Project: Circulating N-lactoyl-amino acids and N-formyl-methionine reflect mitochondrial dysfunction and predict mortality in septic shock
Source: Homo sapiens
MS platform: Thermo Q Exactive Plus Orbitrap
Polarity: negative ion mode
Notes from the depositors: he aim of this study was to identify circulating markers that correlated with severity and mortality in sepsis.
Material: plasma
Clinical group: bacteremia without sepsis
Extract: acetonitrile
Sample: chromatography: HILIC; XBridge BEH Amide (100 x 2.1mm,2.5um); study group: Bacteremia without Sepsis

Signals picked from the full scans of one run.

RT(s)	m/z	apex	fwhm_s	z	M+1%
289	122.024	6.1e4	12	-	-
289	158.939	5.7e4	15	-	-
289	241.988	5.3e4	5	-	-
289	136.040	5.2e4	15	-	-
289	181.000	4.1e4	9	-	-
290	116.928	8.1e5	19	-	-
290	531.109	7.9e5	5	1	21
290	329.088	5.0e5	6	-	-
290	339.092	2.8e5	8	-	-
290	156.001	7.2e4	20	-	-
290	171.066	7.2e4	11	-	-
290	269.088	5.6e4	8	-	-
290	114.934	4.3e4	9	-	-
290	233.155	3.2e4	11	-	-
291	653.184	9.9e5	5	1	25
291	348.070	5.0e5	6	-	-
291	150.055	4.6e5	6	-	-
291	675.165	3.1e5	5	-	-
291	189.088	3.0e5	5	-	-
291	191.020	3.0e5	12	-	-
291	513.141	2.7e5	6	-	-
291	134.028	2.6e5	5	-	-
291	152.996	2.4e5	5	-	-
291	483.148	2.1e5	6	-	-
291	84.951	2.0e5	20	-	-
291	338.088	2.0e5	6	-	-
291	389.084	1.6e5	5	-	-
291	467.192	1.4e5	6	-	-
291	200.986	1.4e5	7	-	-
291	471.125	1.3e5	5	-	-
291	454.092	1.1e5	11	1	28
291	187.036	1.1e5	7	-	-
291	534.049	9.2e4	6	-	-
291	333.057	8.8e4	9	-	-
291	145.014	7.7e4	14	-	-
291	239.092	7.7e4	9	-	-
291	136.007	6.8e4	6	-	-
291	198.992	4.9e4	14	-	-
291	118.005	4.0e4	34	-	-
291	136.052	3.9e4	34	-	-
291	171.020	3.9e4	15	-	-
292	473.084	7.8e5	5	1	18
292	296.135	6.6e5	6	1	11
292	481.129	5.8e5	6	-	-
292	329.028	5.8e5	8	-	-
292	198.075	4.6e5	7	-	-
292	218.103	2.4e5	6	-	-
292	426.013	1.9e5	6	-	-
292	194.906	1.2e5	8	-	-
292	188.093	1.1e5	7	-	-
292	200.968	9.8e4	6	-	-
292	404.213	9.2e4	5	-	-
292	220.976	9.1e4	6	-	-
292	343.995	6.3e4	13	-	-
292	156.064	6.3e4	5	-	-
292	690.316	4.1e4	6	-	-
293	79.957	9.3e5	5	-	-
293	271.155	6.9e5	6	1	15
293	74.025	4.7e5	7	-	-
293	565.301	4.3e5	5	1	27
293	134.895	3.9e5	9	-	-
293	307.047	3.6e5	6	-	-
293	377.097	2.9e5	6	-	-
293	135.012	2.7e5	6	-	-
293	278.981	1.7e5	9	-	-
293	251.018	1.5e5	5	-	-
293	84.046	1.4e5	6	-	-
293	345.097	1.3e5	5	-	-
293	291.109	1.2e5	5	-	-
293	245.971	7.9e4	5	-	-
293	147.043	7.3e4	5	-	-
293	620.081	7.1e4	6	-	-
293	381.067	5.3e4	6	-	-
293	316.045	4.8e4	12	-	-
293	111.009	4.2e4	40	-	-
293	122.036	3.9e4	40	-	-
295	326.109	7.6e5	12	1	13
295	227.961	4.9e5	6	-	-
295	206.960	4.0e5	6	-	-
295	336.657	3.6e5	6	2	40
295	521.033	3.1e5	5	-	-
295	418.001	3.0e5	6	-	-
295	499.051	2.3e5	5	-	-
295	286.978	2.2e5	7	-	-
295	257.078	2.1e5	5	-	-
295	129.032	1.9e5	7	-	-
295	543.015	1.9e5	5	-	-
295	104.036	1.8e5	6	-	-
295	176.002	1.8e5	7	-	-
295	189.040	1.7e5	6	-	-
295	136.892	1.4e5	6	-	-
295	124.054	1.3e5	5	-	-
295	564.997	1.2e5	5	-	-
295	334.095	1.2e5	6	-	-
295	365.090	8.5e4	8	-	-
296	281.067	7.6e5	7	-	-
296	275.032	3.5e5	7	-	-
296	174.077	3.2e5	8	-	-
296	88.041	3.0e5	6	-	-
296	476.025	1.8e5	7	-	-
296	337.095	1.4e5	8	-	-
296	123.961	1.2e5	9	-	-
296	310.104	1.2e5	11	-	-
296	164.000	1.1e5	7	-	-
296	116.030	9.4e4	8	-	-
296	396.018	8.3e4	5	-	-
296	150.017	7.9e4	7	-	-
296	293.043	6.1e4	6	-	-
296	293.144	4.3e4	5	-	-
296	379.069	3.7e4	11	-	-
297	158.046	6.9e5	6	-	-
297	255.087	3.8e5	6	-	-
297	185.057	3.1e5	5	-	-
297	338.109	3.1e5	7	-	-
297	181.966	1.8e5	8	-	-
297	334.081	1.5e5	8	-	-
297	285.095	1.0e5	8	-	-
297	229.083	9.8e4	5	-	-
297	353.007	8.5e4	5	-	-
297	208.985	7.4e4	5	-	-
297	172.958	6.2e4	5	-	-
297	146.052	5.9e4	6	-	-
298	102.056	1.0e6	6	-	-
298	293.069	6.0e5	6	-	-
298	349.125	3.6e5	11	-	-
298	175.061	2.1e5	23	-	-
298	156.053	2.0e5	15	-	-
298	292.072	1.7e5	5	-	-
298	192.029	1.1e5	8	-	-
298	123.056	6.2e4	8	-	-
298	158.989	5.5e4	40	-	-
299	144.066	3.8e5	7	-	-
299	245.043	2.6e5	8	-	-
299	210.038	2.5e5	11	-	-
299	165.023	1.8e5	14	-	-
299	116.972	1.4e5	5	-	-
299	247.093	1.3e5	5	-	-
300	193.017	8.0e5	14	-	-
300	103.004	7.6e5	60	-	-
300	206.010	7.5e5	11	-	-
300	124.002	4.4e5	17	-	-
300	288.014	1.9e5	7	-	-
300	332.129	1.9e5	5	-	-
300	165.019	1.3e5	26	-	-
300	442.193	8.7e4	5	-	-
302	309.102	7.9e5	13	-	-
302	128.072	7.8e5	6	-	-
302	98.025	7.0e5	14	-	-
302	366.117	6.8e5	6	-	-
302	264.088	5.7e5	7	-	-
302	340.125	5.4e5	5	-	-
302	163.025	3.7e5	24	-	-
302	213.113	3.0e5	6	-	-
302	264.035	2.9e5	8	-	-
302	308.081	1.6e5	5	-	-
302	352.161	1.6e5	5	-	-
302	201.088	1.3e5	10	-	-
303	111.020	1.1e6	6	-	-
303	122.028	9.4e5	5	-	-
303	306.086	8.2e5	5	-	-
303	125.007	7.5e5	6	-	-
303	291.103	7.0e5	7	-	-
303	302.091	6.9e5	5	-	-
303	366.151	6.6e5	6	1	37
303	565.302	5.6e5	13	1	43
303	223.020	5.6e5	13	-	-
303	248.072	4.8e5	12	-	-
303	203.067	4.1e5	6	-	-
303	202.072	3.8e5	5	-	-
303	326.146	3.8e5	7	-	-
303	292.140	3.7e5	14	-	-
303	160.025	3.5e5	20	-	-
303	308.135	3.4e5	6	-	-
303	310.114	3.2e5	6	-	-
303	125.004	3.2e5	7	-	-
303	283.068	2.8e5	5	-	-
303	172.098	2.7e5	9	-	-
303	305.023	2.6e5	8	-	-
303	269.060	2.4e5	16	-	-
303	336.657	2.2e5	6	-	-
303	78.986	2.0e5	6	-	-
303	506.151	2.0e5	9	-	-
303	298.160	2.0e5	12	-	-
303	368.124	1.8e5	8	-	-
303	353.120	1.7e5	7	-	-
303	332.166	1.7e5	6	-	-
303	280.086	1.7e5	10	-	-
303	362.112	1.3e5	6	-	-
303	115.053	1.1e5	5	-	-
304	364.161	1.1e6	8	1	21
304	296.135	1.1e6	6	-	-
304	241.093	1.0e6	7	-	-
304	185.057	9.6e5	6	-	-
304	199.098	7.0e5	5	-	-
304	369.121	6.1e5	10	-	-
304	362.122	5.8e5	5	-	-
304	370.181	5.6e5	7	-	-
304	454.093	5.4e5	9	1	21
304	287.150	4.5e5	5	-	-
304	299.136	4.4e5	6	-	-
304	142.020	4.4e5	44	-	-
304	130.051	3.6e5	19	-	-
304	243.124	3.6e5	6	-	-
304	353.156	3.4e5	6	-	-
304	278.118	3.1e5	12	-	-
304	375.141	2.8e5	8	-	-
304	412.210	2.4e5	5	-	-
304	113.020	2.3e5	8	-	-
304	302.155	2.2e5	5	-	-
304	293.176	1.7e5	16	-	-
304	355.145	1.6e5	8	-	-
304	174.060	1.6e5	13	-	-
304	108.029	1.3e5	10	-	-
305	269.088	1.0e6	13	1	18
305	259.013	9.8e5	6	-	-
305	201.113	7.6e5	5	-	-
305	272.098	5.8e5	13	-	-
305	394.135	5.7e5	8	-	-
305	275.108	5.3e5	12	-	-
305	185.084	4.3e5	10	-	-
305	378.150	3.9e5	15	-	-
305	365.120	3.3e5	8	-	-
305	264.072	2.6e5	8	-	-
305	176.056	2.4e5	19	-	-
305	161.052	2.3e5	12	-	-
305	224.077	2.0e5	6	-	-
305	186.080	1.9e5	13	-	-
305	344.135	1.6e5	6	-	-
305	179.029	1.6e5	6	-	-
305	84.017	1.2e5	7	-	-
306	313.114	6.5e5	5	-	-
306	222.047	6.2e5	16	-	-
306	325.125	5.2e5	6	-	-
306	179.136	3.8e5	8	-	-
306	112.986	3.5e5	13	-	-
306	237.091	3.4e5	13	-	-
306	401.075	3.2e5	13	-	-
306	493.731	3.1e5	9	-	-
306	331.145	2.7e5	6	-	-
306	89.053	2.7e5	12	-	-
306	407.096	2.1e5	14	-	-
306	118.045	1.8e5	8	-	-
306	185.160	1.7e5	9	-	-
306	88.996	1.6e5	13	-	-
306	113.064	1.6e5	9	-	-
307	494.739	1.1e6	6	2	50
307	310.658	7.4e5	10	2	35
307	145.062	7.3e5	8	-	-
307	624.339	6.8e5	6	-	-
307	400.689	6.7e5	9	2	49
307	318.114	6.5e5	7	-	-
307	143.024	4.6e5	14	-	-
307	249.061	4.3e5	5	-	-
307	485.166	3.7e5	6	-	-
307	86.025	3.2e5	9	-	-
307	497.749	3.0e5	5	-	-
307	490.721	2.7e5	8	2	59
307	324.131	2.5e5	10	-	-
307	152.056	2.1e5	12	-	-
307	89.021	1.8e5	15	-	-
307	343.124	1.7e5	14	-	-
307	96.009	1.4e5	97	-	-
307	327.100	1.4e5	15	-	-
307	184.990	1.3e5	7	-	-
307	156.067	9.2e4	12	-	-
308	196.073	1.0e6	5	-	-
308	135.024	7.8e5	3	-	-
308	217.037	4.9e5	16	-	-
308	329.109	4.6e5	10	-	-
308	403.700	4.0e5	9	-	-
308	215.022	3.9e5	20	-	-
308	589.299	3.6e5	7	-	-
308	223.056	2.9e5	15	-	-
308	335.129	2.5e5	9	-	-
308	375.130	2.5e5	15	-	-
308	101.021	2.1e5	12	-	-
308	223.058	1.9e5	14	-	-
308	109.041	1.8e5	16	-	-
308	225.055	1.5e5	13	-	-
308	76.028	1.4e5	9	-	-
308	117.929	1.3e5	12	-	-
308	112.040	9.7e4	16	-	-
310	225.061	1.0e6	12	-	-
310	311.110	9.1e5	6	-	-
310	244.094	9.0e5	12	-	-
310	148.052	9.0e5	12	-	-
310	153.017	7.6e5	13	-	-
310	122.045	7.0e5	12	-	-
310	95.062	7.0e5	5	-	-
310	99.045	5.9e5	13	-	-
310	135.048	5.5e5	7	-	-
310	553.189	5.0e5	14	-	-
310	231.082	4.8e5	10	-	-
310	135.037	4.8e5	9	-	-
310	77.016	4.6e5	10	-	-
310	81.035	4.0e5	13	-	-
310	171.066	3.6e5	6	-	-
310	117.033	3.5e5	13	-	-
310	88.041	3.3e5	9	-	-
310	104.062	3.1e5	10	-	-
310	120.045	2.7e5	13	-	-
310	207.051	2.6e5	14	-	-
310	159.077	2.4e5	6	-	-
310	84.009	2.3e5	15	-	-
310	183.060	2.2e5	12	-	-
310	159.030	1.7e5	14	-	-
310	86.001	1.5e5	9	-	-
310	226.057	1.4e5	9	-	-
311	131.044	1.1e6	12	-	-
311	104.035	1.0e6	12	-	-
311	115.040	9.4e5	12	-	-
311	310.097	7.9e5	5	-	-
311	112.017	7.0e5	12	-	-
311	76.040	6.8e5	10	-	-
311	364.136	6.5e5	12	-	-
311	103.022	6.1e5	12	-	-
311	107.035	6.0e5	12	-	-
311	102.046	5.1e5	12	-	-
311	261.059	4.7e5	13	-	-
311	227.079	3.8e5	12	-	-
311	321.080	3.7e5	15	-	-
311	316.117	3.7e5	5	-	-
311	120.057	3.5e5	13	-	-
311	135.081	3.1e5	12	-	-
311	156.049	3.1e5	10	-	-
311	101.028	3.0e5	8	-	-
311	110.045	2.9e5	12	-	-
311	94.039	2.8e5	13	-	-
311	370.156	2.6e5	12	-	-
311	169.070	2.6e5	10	-	-
311	201.038	2.3e5	13	-	-
311	204.051	2.2e5	14	-	-
311	86.052	2.1e5	8	-	-
311	408.687	1.8e5	7	-	-
311	210.071	1.4e5	13	-	-
311	312.823	9.4e4	19	-	-
312	368.049	9.6e5	5	-	-
312	431.161	9.0e5	6	-	-
312	434.021	4.1e5	5	-	-
312	171.041	3.9e5	5	-	-
312	156.027	3.0e5	14	-	-
312	412.039	2.8e5	7	-	-
312	640.334	2.7e5	7	-	-
312	267.079	2.3e5	16	-	-
312	153.059	1.8e5	12	-	-
312	371.126	1.7e5	13	-	-
312	171.027	1.6e5	8	-	-
312	205.052	1.6e5	15	-	-
313	253.056	8.8e5	14	-	-
313	215.067	5.1e5	5	-	-
313	127.001	4.6e5	16	-	-
313	252.074	3.8e5	5	-	-
313	259.076	3.6e5	13	-	-
313	547.168	3.6e5	15	-	-
313	271.067	3.2e5	14	-	-
313	282.119	2.8e5	5	-	-
313	282.084	2.6e5	7	-	-
313	303.112	2.2e5	12	-	-
313	128.005	2.1e5	12	-	-
313	91.004	1.8e5	14	-	-
313	277.087	1.4e5	13	-	-
314	217.108	8.0e5	6	-	-
314	217.036	4.5e5	7	-	-
314	175.025	4.4e5	22	-	-
314	217.048	4.0e5	8	-	-
314	162.041	3.6e5	6	-	-
314	173.093	3.1e5	6	-	-
314	193.072	3.0e5	7	-	-
314	204.088	3.0e5	9	-	-
314	125.036	2.2e5	7	-	-
314	559.209	2.0e5	7	-	-
314	186.077	1.7e5	17	-	-
314	133.014	1.4e5	21	-	-
314	100.004	9.4e4	15	-	-
314	546.172	8.5e4	7	-	-
315	646.321	9.7e5	3	-	-
315	497.749	6.9e5	5	-	-
315	411.127	6.8e5	5	-	-
315	342.119	5.7e5	7	-	-
315	203.104	4.6e5	7	-	-
315	226.039	3.6e5	6	-	-
315	275.054	3.1e5	6	-	-
315	159.041	2.3e5	5	-	-
315	618.276	2.2e5	5	-	-
315	283.264	1.1e5	15	-	-
317	284.145	1.1e6	5	-	-
317	124.015	1.0e6	6	-	-
317	438.213	6.8e5	6	1	24
317	256.094	5.7e5	5	-	-
317	158.082	5.6e5	5	-	-
317	353.105	5.0e5	6	-	-
317	256.991	4.6e5	5	-	-
317	267.110	4.0e5	5	-	-
317	172.025	3.7e5	5	-	-
317	286.025	2.8e5	5	-	-
317	379.013	2.7e5	5	-	-
317	230.103	1.5e5	7	-	-
317	129.056	1.3e5	16	-	-
317	287.089	1.3e5	9	-	-
317	331.027	1.2e5	5	-	-
